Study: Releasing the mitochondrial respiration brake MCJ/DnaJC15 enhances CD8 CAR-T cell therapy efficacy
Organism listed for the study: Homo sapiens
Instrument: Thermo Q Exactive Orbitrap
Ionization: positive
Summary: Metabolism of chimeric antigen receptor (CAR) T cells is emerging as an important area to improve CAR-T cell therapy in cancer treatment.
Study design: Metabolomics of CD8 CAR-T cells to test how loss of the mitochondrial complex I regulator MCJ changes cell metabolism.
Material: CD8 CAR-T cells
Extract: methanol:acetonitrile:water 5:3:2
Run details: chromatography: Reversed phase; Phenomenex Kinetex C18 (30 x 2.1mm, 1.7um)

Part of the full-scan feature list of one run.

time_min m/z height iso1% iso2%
0.28 205.086 3.7e5 - -
0.28 270.933 2.9e5 - -
0.28 275.934 2.3e5 - -
0.28 195.968 2.2e5 - -
0.29 120.081 2.4e7 9 -
0.29 149.023 6.4e6 8 -
0.29 234.956 2.2e6 - -
0.29 239.175 1.3e6 19 -
0.29 118.065 1.2e6 - -
0.29 255.982 4.5e5 - -
0.29 310.128 2.3e5 - -
0.29 212.143 2.2e5 - -
0.29 328.139 1.9e5 - -
0.29 267.097 1.6e5 - -
0.29 166.086 3.8e7 10 -
0.29 103.054 1.1e6 - -
0.29 149.060 8.1e5 - -
0.29 131.049 5.0e5 - -
0.29 317.982 4.9e5 - -
0.29 415.959 3.5e5 - -
0.29 188.068 2.9e5 - -
0.29 190.086 2.7e5 - -
0.29 302.010 2.4e5 - -
0.29 177.958 2.3e5 - -
0.29 250.038 1.6e5 - -
0.30 195.123 1.9e6 - -
0.30 100.076 5.4e5 4 -
0.30 217.105 4.6e5 - -
0.31 220.118 1.3e7 10 -
0.31 202.107 1.3e6 - -
0.31 242.100 6.9e5 - -
0.31 184.097 6.0e5 - -
0.31 467.694 3.4e5 45 -
0.31 329.029 2.0e5 - -
0.31 458.689 1.9e5 - -
0.32 302.196 1.5e6 16 -
0.32 144.982 3.3e5 - -
0.33 218.984 8.4e5 - -
0.33 174.953 4.5e5 - -
0.33 232.154 4.4e5 10 -
0.33 203.007 2.1e5 - -
0.33 146.980 1.5e5 - -
0.33 157.083 1.7e5 - -
0.35 172.956 1.4e6 3 -
0.35 239.149 1.2e6 - -
0.35 298.097 4.9e5 - -
0.35 121.028 1.5e5 - -
0.35 243.183 5.6e5 24 -
0.35 131.930 2.7e5 - -
0.36 149.940 1.8e5 - -
0.37 227.175 2.3e5 - -
0.39 188.070 1.1e7 12 -
0.39 205.097 4.6e6 13 -
0.39 146.060 1.3e6 11 -
0.39 144.081 1.1e6 10 -
0.39 118.065 8.2e5 - -
0.39 170.060 4.6e5 - -
0.39 159.092 4.3e5 - -
0.39 227.079 4.2e5 - -
0.39 132.081 1.5e5 - -
0.39 335.106 6.0e6 17 4
0.41 253.191 1.8e5 - -
0.41 143.997 1.5e5 - -
0.43 170.096 2.6e5 - -
0.44 163.133 3.2e5 - -
0.45 114.091 1.7e6 6 -
0.47 283.175 3.3e5 12 -
0.47 300.202 1.9e5 - -
0.49 159.969 4.0e5 - -
0.49 131.974 1.6e5 - -
0.50 251.103 1.7e5 - -
0.51 130.159 1.3e6 - -
0.51 621.444 4.1e5 - -
0.51 621.193 3.3e5 56 -
0.51 143.040 1.9e5 - -
0.51 295.094 1.6e5 - -
0.51 442.147 1.5e5 - -
0.51 344.228 7.1e5 14 -
0.51 709.935 5.8e5 - -
0.51 710.078 5.1e5 - -
0.51 327.201 4.8e5 - -
0.51 828.090 4.4e5 75 -
0.51 621.319 4.3e5 - -
0.51 710.221 4.0e5 - -
0.51 709.791 3.8e5 - -
0.51 827.923 3.0e5 125 -
0.51 621.569 2.4e5 - -
0.51 710.364 2.4e5 - -
0.52 246.170 2.5e5 - -
0.52 706.083 2.4e5 - -
0.52 618.073 2.2e5 - -
0.52 706.226 2.2e5 - -
0.52 617.948 1.9e5 - -
0.52 823.596 1.8e5 74 -
0.52 256.851 1.7e5 36 -
0.52 705.940 1.5e5 - -
0.52 617.823 1.4e5 89 -
0.53 113.964 1.4e6 2 -
0.53 388.254 1.1e6 - -
0.53 300.199 5.3e5 - -
0.53 178.086 4.7e5 - -
0.53 263.103 4.0e5 - -
0.53 190.050 3.8e5 12 -
0.53 384.772 2.7e5 45 -
0.53 599.390 1.6e5 - -
0.53 335.106 1.1e8 19 4
0.53 357.088 5.1e6 18 3
0.53 476.306 1.7e6 21 -
0.53 210.135 1.6e6 - -
0.53 432.280 1.3e6 - -
0.53 435.031 1.0e6 21 -
0.53 314.217 9.0e5 - -
0.53 324.217 8.2e5 17 -
0.53 297.191 5.5e5 - -
0.53 391.284 4.2e5 27 -
0.53 301.141 4.0e5 17 -
0.53 280.162 3.6e5 - -
0.53 379.070 3.4e5 - -
0.53 403.233 3.1e5 22 -
0.53 436.342 3.0e5 31 -
0.53 215.125 2.8e5 - -
0.53 419.058 2.6e5 - -
0.53 155.974 2.3e5 - -
0.53 446.259 1.6e5 - -
0.54 520.333 1.3e6 - -
0.54 604.354 5.7e5 - -
0.54 560.327 5.6e5 - -
0.54 180.102 2.5e5 - -
0.54 564.359 1.4e6 29 -
0.54 608.385 1.3e6 28 -
0.54 358.244 1.3e6 - -
0.54 402.270 1.2e6 - -
0.54 141.959 1.1e6 - -
0.54 652.412 8.8e5 - -
0.54 648.380 6.2e5 - -
0.54 692.406 6.0e5 - -
0.54 453.343 5.7e5 - -
0.54 125.986 5.6e5 - -
0.54 540.330 5.0e5 - -
0.54 368.720 4.0e5 - -
0.54 377.233 3.7e5 - -
0.54 518.317 3.3e5 - -
0.54 279.098 2.1e5 - -
0.54 251.103 2.0e5 - -
0.54 496.304 2.0e5 - -
0.55 650.396 1.3e6 57 -
0.55 628.383 1.1e6 69 -
0.55 606.369 1.0e6 61 -
0.55 446.296 8.5e5 - -
0.55 194.081 6.0e5 - -
0.55 736.433 3.6e5 - -
0.55 740.464 2.7e5 - -
0.55 115.075 1.8e5 - -
0.55 672.409 1.1e6 73 -
0.55 694.422 8.3e5 - -
0.55 527.661 7.6e5 - -
0.55 512.985 7.3e5 80 -
0.55 542.336 6.6e5 88 -
0.55 738.448 6.0e5 - -
0.55 498.644 5.1e5 - -
0.55 557.011 5.0e5 78 -
0.55 490.322 3.9e5 - -
0.55 291.116 2.1e5 - -
0.56 355.063 2.7e6 18 3
0.56 172.133 2.7e5 - -
0.56 245.138 1.9e5 - -
0.56 309.127 2.8e7 16 4
0.56 159.092 2.8e7 11 -
0.56 188.071 2.6e7 12 -
0.56 201.102 2.1e7 13 -
0.56 269.089 1.4e7 15 -
0.56 229.097 8.5e6 14 -
0.56 205.097 6.7e6 11 -
0.56 170.060 5.7e6 11 -
0.56 130.065 4.2e6 10 -
0.56 146.060 4.0e6 10 -
0.56 132.081 3.1e6 10 -
0.56 144.081 3.1e6 11 -
0.56 118.065 2.4e6 - -
0.56 331.109 2.1e6 12 -
0.56 187.087 1.5e6 - -
0.56 142.065 1.4e6 - -
0.56 169.076 1.1e6 - -
0.56 117.057 1.0e6 - -
0.56 158.084 9.4e5 - -
0.56 160.076 8.3e5 - -
0.56 183.092 7.7e5 - -
0.56 251.185 6.9e5 - -
0.56 115.054 5.9e5 - -
0.56 184.076 5.7e5 - -
0.56 273.167 5.6e5 - -
0.56 230.081 4.7e5 - -
0.56 321.131 4.5e5 - -
0.56 143.073 4.4e5 - -
0.56 211.087 3.8e5 - -
0.56 299.149 3.7e5 - -
0.56 257.037 3.2e5 - -
0.56 263.121 3.0e5 - -
0.56 174.058 3.0e5 - -
0.56 213.142 2.7e5 - -
